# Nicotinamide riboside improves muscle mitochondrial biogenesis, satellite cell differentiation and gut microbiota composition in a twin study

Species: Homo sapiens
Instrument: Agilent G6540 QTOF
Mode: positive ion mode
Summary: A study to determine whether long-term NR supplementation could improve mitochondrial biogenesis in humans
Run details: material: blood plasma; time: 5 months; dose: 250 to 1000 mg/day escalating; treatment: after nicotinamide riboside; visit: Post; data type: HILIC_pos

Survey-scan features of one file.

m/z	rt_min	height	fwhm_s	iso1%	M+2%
141.958	0.93	5.4e2	2	-	-
545.035	0.93	5.2e2	4	-	-
372.274	0.93	5.0e2	21	-	-
538.537	0.93	4.8e2	16	-	-
229.143	0.94	1.9e3	3	-	-
781.619	0.94	1.9e3	6	-	-
358.260	0.94	1.8e3	6	-	-
213.124	0.94	1.7e3	3	-	-
453.344	0.94	1.4e3	4	-	-
114.055	0.94	1.1e3	34	-	-
145.097	0.94	1.0e3	2	-	-
346.133	0.94	8.2e2	4	-	-
266.225	0.94	8.1e2	4	-	-
251.128	0.94	7.8e2	4	-	-
351.328	0.94	6.1e2	16	-	-
378.324	0.94	5.4e2	4	-	-
358.093	0.94	5.3e2	8	-	-
208.166	0.94	4.4e2	5	-	-
125.107	0.95	2.4e3	12	-	-
354.079	0.95	1.9e3	4	-	-
212.144	0.95	1.5e3	10	-	-
771.636	0.95	1.5e3	6	-	-
377.326	0.95	1.4e3	20	-	-
779.603	0.95	9.2e2	6	-	-
242.222	0.95	6.3e2	11	-	-
90.935	0.95	5.2e2	7	-	-
276.197	0.96	1.9e3	9	-	-
743.604	0.96	1.8e3	6	-	-
166.122	0.96	5.4e2	5	-	-
496.171	0.96	5.0e2	4	-	-
827.664	0.96	4.6e2	8	-	-
347.315	0.96	4.1e2	10	-	-
741.588	0.97	6.6e2	3	-	-
615.488	0.97	6.2e2	26	-	-
316.322	0.97	6.1e2	16	-	-
498.400	0.97	4.5e2	9	-	-
408.330	0.97	4.0e2	5	-	-
342.184	0.98	2.3e3	3	-	-
330.228	0.98	1.9e3	3	-	-
301.119	0.98	1.8e3	9	-	-
664.457	0.98	1.6e3	18	-	-
105.954	0.98	1.4e3	17	-	-
337.143	0.98	1.2e3	9	-	-
243.135	0.98	1.0e3	15	-	-
111.091	0.98	9.0e2	9	-	-
123.092	0.98	8.1e2	5	-	-
451.163	0.98	8.0e2	4	-	-
141.104	0.98	7.4e2	4	-	-
767.555	0.98	6.9e2	6	-	-
410.347	0.98	6.5e2	16	-	-
391.286	0.98	6.5e2	23	-	-
385.349	0.98	6.4e2	18	-	-
159.156	0.98	5.3e2	4	-	-
356.244	0.98	4.9e2	2	-	-
274.185	0.99	2.2e3	2	-	-
244.191	0.99	2.1e3	15	-	-
280.191	0.99	1.5e3	3	-	-
751.572	0.99	1.4e3	5	64	-
285.298	0.99	1.1e3	5	-	-
266.223	0.99	9.8e2	6	-	-
708.498	0.99	4.4e2	22	-	-
288.290	1.00	1.8e3	22	21	-
540.446	1.00	1.7e3	43	43	-
744.599	1.00	1.5e3	4	-	-
600.468	1.00	1.1e3	40	-	-
753.586	1.00	1.0e3	6	68	-
410.291	1.00	8.1e2	2	-	-
331.236	1.00	7.8e2	4	-	-
142.123	1.00	5.6e2	5	-	-
746.565	1.00	5.6e2	26	-	-
240.231	1.00	5.0e2	2	-	-
214.181	1.00	4.9e2	6	-	-
181.097	1.00	4.5e2	4	-	-
245.097	1.01	1.6e3	2	-	-
828.434	1.01	8.8e2	7	-	-
173.165	1.01	7.6e2	4	-	-
130.122	1.01	5.8e2	9	-	-
426.364	1.01	5.4e2	5	-	-
266.106	1.01	4.4e2	6	-	-
153.102	1.01	3.8e2	6	-	-
723.541	1.02	2.1e3	7	-	-
699.543	1.02	2.0e3	6	40	-
144.138	1.02	1.9e3	3	-	-
497.423	1.02	8.5e2	21	-	-
308.185	1.02	7.6e2	5	-	-
116.070	1.02	7.6e2	2	-	-
251.151	1.02	5.1e2	7	-	-
713.560	1.02	4.9e2	5	-	-
223.216	1.02	4.1e2	9	-	-
468.389	1.03	2.3e3	50	-	-
125.000	1.03	7.7e2	8	-	-
1461.138	1.03	6.0e2	5	-	-
1430.139	1.03	5.8e2	3	91	-
802.492	1.03	5.4e2	5	-	-
454.369	1.03	5.0e2	5	-	-
830.439	1.03	4.3e2	9	-	-
274.201	1.04	2.2e3	4	28	-
1404.126	1.04	2.1e3	4	80	100
384.275	1.04	1.4e3	4	34	-
793.466	1.04	8.0e2	5	58	-
